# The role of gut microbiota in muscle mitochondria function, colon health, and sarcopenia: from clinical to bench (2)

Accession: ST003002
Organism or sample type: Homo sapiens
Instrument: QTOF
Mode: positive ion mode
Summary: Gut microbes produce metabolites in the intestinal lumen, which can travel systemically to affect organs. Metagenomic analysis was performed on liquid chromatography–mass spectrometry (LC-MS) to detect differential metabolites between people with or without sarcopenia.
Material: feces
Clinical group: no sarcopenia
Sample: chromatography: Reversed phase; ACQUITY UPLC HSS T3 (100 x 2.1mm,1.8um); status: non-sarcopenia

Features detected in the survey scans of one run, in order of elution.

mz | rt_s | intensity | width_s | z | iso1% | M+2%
321.240 | 451 | 3.9e2 | 5 | - | - | -
251.201 | 452 | 7.6e2 | 9 | - | - | -
80.948 | 452 | 3.4e2 | 3 | - | - | -
357.279 | 453 | 7.3e2 | 2 | - | - | -
282.279 | 453 | 6.3e2 | 3 | - | - | -
474.226 | 454 | 6.4e2 | 3 | - | - | -
434.311 | 454 | 4.5e2 | 2 | - | - | -
768.536 | 455 | 1.1e3 | 3 | - | - | -
421.317 | 455 | 9.9e2 | 4 | - | - | -
407.302 | 455 | 4.0e2 | 3 | - | - | -
346.258 | 457 | 3.9e2 | 2 | - | - | -
426.262 | 458 | 6.0e2 | 3 | - | - | -
861.499 | 459 | 4.5e2 | 2 | - | - | -
309.258 | 459 | 8.4e2 | 4 | - | - | -
882.500 | 459 | 6.9e2 | 3 | 1 | 60 | -
337.251 | 459 | 4.7e2 | 3 | - | - | -
904.488 | 459 | 3.8e2 | 2 | - | - | -
655.364 | 463 | 6.8e2 | 2 | - | - | -
473.264 | 463 | 1.1e3 | 4 | 1 | 34 | -
107.086 | 464 | 7.9e2 | 4 | - | - | -
846.440 | 464 | 7.9e2 | 3 | - | - | -
295.117 | 464 | 6.2e2 | 3 | - | - | -
397.200 | 464 | 4.6e2 | 3 | - | - | -
751.437 | 464 | 1.0e3 | 3 | 1 | 36 | -
446.253 | 464 | 1.0e3 | 4 | - | - | -
825.452 | 466 | 5.4e2 | 4 | - | - | -
427.223 | 467 | 1.0e3 | 3 | - | - | -
884.486 | 467 | 6.6e2 | 2 | - | - | -
496.227 | 467 | 4.6e2 | 2 | - | - | -
89.060 | 467 | 2.7e2 | 6 | - | - | -
413.262 | 468 | 3.0e2 | 3 | - | - | -
391.283 | 468 | 3.8e2 | 2 | - | - | -
346.258 | 469 | 4.5e2 | 35 | - | - | -
328.284 | 470 | 6.4e2 | 6 | - | - | -
251.201 | 470 | 5.6e2 | 38 | - | - | -
714.302 | 470 | 4.9e2 | 9 | - | - | -
353.201 | 470 | 4.0e2 | 2 | - | - | -
328.248 | 471 | 4.7e2 | 36 | - | - | -
716.310 | 471 | 3.0e2 | 5 | - | - | -
298.246 | 471 | 3.7e2 | 2 | - | - | -
333.203 | 472 | 8.7e2 | 31 | - | - | -
309.205 | 472 | 5.0e2 | 36 | - | - | -
240.987 | 474 | 3.3e2 | 5 | - | - | -
351.214 | 474 | 7.4e2 | 31 | - | - | -
338.968 | 474 | 5.9e2 | 21 | - | - | -
229.141 | 476 | 2.9e2 | 8 | - | - | -
321.240 | 476 | 8.4e2 | 22 | - | - | -
119.085 | 477 | 9.5e2 | 4 | - | - | -
228.129 | 477 | 6.3e2 | 28 | - | - | -
453.167 | 477 | 1.0e3 | 3 | - | - | -
291.268 | 477 | 9.1e2 | 3 | - | - | -
851.395 | 477 | 5.6e2 | 2 | - | - | -
349.271 | 477 | 4.7e2 | 3 | - | - | -
313.237 | 478 | 4.8e2 | 3 | - | - | -
349.198 | 479 | 3.5e2 | 17 | - | - | -
299.258 | 479 | 3.2e2 | 2 | - | - | -
714.302 | 480 | 4.9e2 | 3 | - | - | -
303.310 | 480 | 2.3e2 | 3 | - | - | -
311.221 | 481 | 5.2e2 | 41 | - | - | -
80.948 | 481 | 3.2e2 | 14 | - | - | -
228.197 | 482 | 2.7e2 | 5 | - | - | -
94.041 | 483 | 4.7e2 | 151 | - | - | -
262.981 | 485 | 7.6e2 | 36 | - | - | -
314.175 | 485 | 3.8e2 | 2 | - | - | -
89.060 | 485 | 3.2e2 | 11 | - | - | -
432.238 | 486 | 1.0e3 | 4 | - | - | -
158.997 | 486 | 3.4e2 | 8 | - | - | -
119.085 | 486 | 8.2e2 | 4 | - | - | -
80.948 | 487 | 3.1e2 | 10 | - | - | -
207.158 | 487 | 2.6e2 | 3 | - | - | -
240.987 | 488 | 2.8e2 | 10 | - | - | -
716.317 | 489 | 3.5e2 | 2 | - | - | -
478.228 | 489 | 4.4e2 | 2 | - | - | -
299.258 | 489 | 4.0e2 | 3 | - | - | -
81.070 | 490 | 3.1e2 | 5 | - | - | -
484.240 | 490 | 3.0e2 | 2 | - | - | -
98.962 | 491 | 2.5e2 | 2 | - | - | -
158.964 | 491 | 2.5e2 | 3 | - | - | -
130.159 | 492 | 4.4e2 | 82 | - | - | -
240.988 | 492 | 3.1e2 | 4 | - | - | -
104.993 | 494 | 8.7e2 | 27 | - | - | -
163.133 | 494 | 5.5e2 | 35 | - | - | -
107.967 | 495 | 4.8e2 | 36 | - | - | -
600.416 | 495 | 3.0e2 | 3 | - | - | -
418.388 | 495 | 9.1e2 | 4 | - | - | -
332.280 | 495 | 4.1e2 | 27 | - | - | -
298.246 | 495 | 3.2e2 | 2 | - | - | -
81.070 | 496 | 3.0e2 | 4 | - | - | -
716.319 | 496 | 4.7e2 | 5 | - | - | -
375.289 | 497 | 6.7e2 | 3 | - | - | -
516.233 | 497 | 5.4e2 | 3 | - | - | -
929.478 | 498 | 6.2e2 | 2 | 1 | 72 | -
410.326 | 498 | 9.1e2 | 4 | - | - | -
339.268 | 498 | 5.3e2 | 3 | - | - | -
475.237 | 498 | 4.8e2 | 2 | - | - | -
783.574 | 500 | 1.0e3 | 2 | - | - | -
373.274 | 500 | 9.6e2 | 4 | - | - | -
81.070 | 500 | 3.9e2 | 10 | - | - | -
803.540 | 501 | 8.7e2 | 2 | - | - | -
355.262 | 501 | 6.9e2 | 3 | - | - | -
830.638 | 501 | 4.0e2 | 2 | - | - | -
519.328 | 501 | 3.4e2 | 4 | - | - | -
339.250 | 501 | 8.2e2 | 3 | - | - | -
828.625 | 501 | 5.7e2 | 2 | 1 | 74 | -
547.359 | 501 | 5.2e2 | 8 | - | - | -
501.318 | 501 | 2.9e2 | 3 | - | - | -
897.674 | 502 | 1.0e3 | 2 | 1 | 88 | -
850.608 | 502 | 7.5e2 | 2 | 1 | 74 | -
441.336 | 503 | 5.7e2 | 14 | - | - | -
521.343 | 503 | 2.9e2 | 3 | - | - | -
251.201 | 504 | 3.3e2 | 14 | - | - | -
468.369 | 504 | 4.9e2 | 2 | - | - | -
415.211 | 504 | 3.5e2 | 4 | - | - | -
309.205 | 505 | 3.9e2 | 23 | - | - | -
269.211 | 505 | 3.4e2 | 5 | - | - | -
311.221 | 505 | 4.2e2 | 33 | - | - | -
437.193 | 505 | 3.0e2 | 2 | - | - | -
517.349 | 506 | 5.0e2 | 29 | - | - | -
459.346 | 506 | 4.6e2 | 27 | - | - | -
205.143 | 506 | 9.6e2 | 83 | - | - | -
298.346 | 506 | 4.6e2 | 3 | - | - | -
158.997 | 507 | 3.4e2 | 5 | - | - | -
314.269 | 508 | 9.8e2 | 36 | - | - | -
158.964 | 508 | 3.3e2 | 5 | - | - | -
476.274 | 509 | 4.1e2 | 2 | - | - | -
454.293 | 509 | 1.0e3 | 3 | - | - | -
468.368 | 509 | 4.2e2 | 3 | - | - | -
414.235 | 510 | 3.5e2 | 2 | - | - | -
392.254 | 510 | 1.1e3 | 3 | - | - | -
515.333 | 511 | 5.1e2 | 18 | - | - | -
400.378 | 511 | 3.8e2 | 3 | - | - | -
346.258 | 511 | 3.1e2 | 14 | - | - | -
437.193 | 511 | 1.1e3 | 3 | - | - | -
320.228 | 512 | 3.9e2 | 25 | - | - | -
338.968 | 513 | 4.0e2 | 14 | - | - | -
457.330 | 514 | 3.9e2 | 17 | - | - | -
262.981 | 515 | 6.2e2 | 41 | - | - | -
541.281 | 515 | 4.5e2 | 5 | - | - | -
158.997 | 515 | 3.0e2 | 7 | - | - | -
321.239 | 516 | 6.1e2 | 49 | - | - | -
337.235 | 517 | 9.4e2 | 51 | - | - | -
351.214 | 517 | 4.6e2 | 82 | - | - | -
89.060 | 517 | 3.1e2 | 4 | - | - | -
445.331 | 518 | 3.0e2 | 2 | - | - | -
475.341 | 519 | 4.1e2 | 17 | - | - | -
291.194 | 519 | 4.2e2 | 27 | - | - | -
332.279 | 521 | 4.7e2 | 37 | - | - | -
298.246 | 521 | 4.2e2 | 24 | - | - | -
492.245 | 521 | 4.4e2 | 3 | - | - | -
498.257 | 522 | 4.2e2 | 3 | - | - | -
444.356 | 522 | 3.0e2 | 11 | - | - | -
425.341 | 523 | 6.9e2 | 25 | - | - | -
601.420 | 525 | 5.5e2 | 41 | - | - | -
157.974 | 526 | 7.1e2 | 63 | - | - | -
496.339 | 527 | 7.4e2 | 4 | - | - | -
411.360 | 527 | 4.6e2 | 5 | - | - | -
529.889 | 530 | 5.7e2 | 140 | - | - | -
332.331 | 530 | 6.0e2 | 6 | - | - | -
340.191 | 531 | 6.2e2 | 3 | - | - | -
280.233 | 532 | 3.1e2 | 4 | - | - | -
158.964 | 536 | 3.4e2 | 26 | - | - | -
444.355 | 536 | 2.7e2 | 4 | - | - | -
107.070 | 537 | 2.2e2 | 3 | - | - | -
311.220 | 538 | 3.1e2 | 5 | - | - | -
333.204 | 539 | 8.2e2 | 4 | - | - | -
480.309 | 539 | 4.7e2 | 5 | - | - | -
499.374 | 539 | 2.5e2 | 3 | - | - | -
570.916 | 540 | 3.3e2 | 7 | - | - | -
367.284 | 540 | 6.4e2 | 7 | - | - | -
389.266 | 540 | 5.0e2 | 7 | - | - | -
298.246 | 541 | 2.5e2 | 6 | - | - | -
374.364 | 541 | 2.8e2 | 3 | - | - | -
441.335 | 542 | 3.4e2 | 15 | - | - | -
457.278 | 543 | 4.4e2 | 21 | - | - | -
427.357 | 544 | 1.1e3 | 4 | - | - | -
452.321 | 545 | 6.1e2 | 15 | - | - | -
293.210 | 546 | 3.9e2 | 28 | - | - | -
89.060 | 547 | 3.1e2 | 6 | - | - | -
186.119 | 548 | 3.1e2 | 3 | - | - | -
526.430 | 550 | 2.5e2 | 2 | - | - | -
280.236 | 554 | 2.2e2 | 2 | - | - | -
228.129 | 554 | 7.3e2 | 61 | - | - | -
207.159 | 554 | 4.1e2 | 45 | - | - | -
402.394 | 554 | 2.5e2 | 3 | - | - | -
277.215 | 555 | 3.4e2 | 13 | - | - | -
295.227 | 555 | 7.3e2 | 18 | - | - | -
317.209 | 555 | 3.9e2 | 4 | - | - | -
461.361 | 555 | 3.4e2 | 4 | - | - | -
443.351 | 556 | 9.5e2 | 6 | 1 | 35 | -
320.228 | 556 | 3.5e2 | 13 | - | - | -
579.422 | 556 | 6.5e2 | 2 | - | - | -
557.440 | 556 | 5.8e2 | 3 | - | - | -
517.347 | 556 | 2.8e2 | 3 | - | - | -
322.274 | 557 | 7.9e2 | 3 | - | - | -
89.060 | 557 | 3.2e2 | 9 | - | - | -
485.322 | 557 | 3.2e2 | 3 | - | - | -
526.431 | 557 | 3.0e2 | 11 | - | - | -
281.172 | 559 | 2.9e2 | 3 | - | - | -
267.232 | 559 | 4.5e2 | 6 | - | - | -
445.329 | 559 | 3.0e2 | 3 | - | - | -
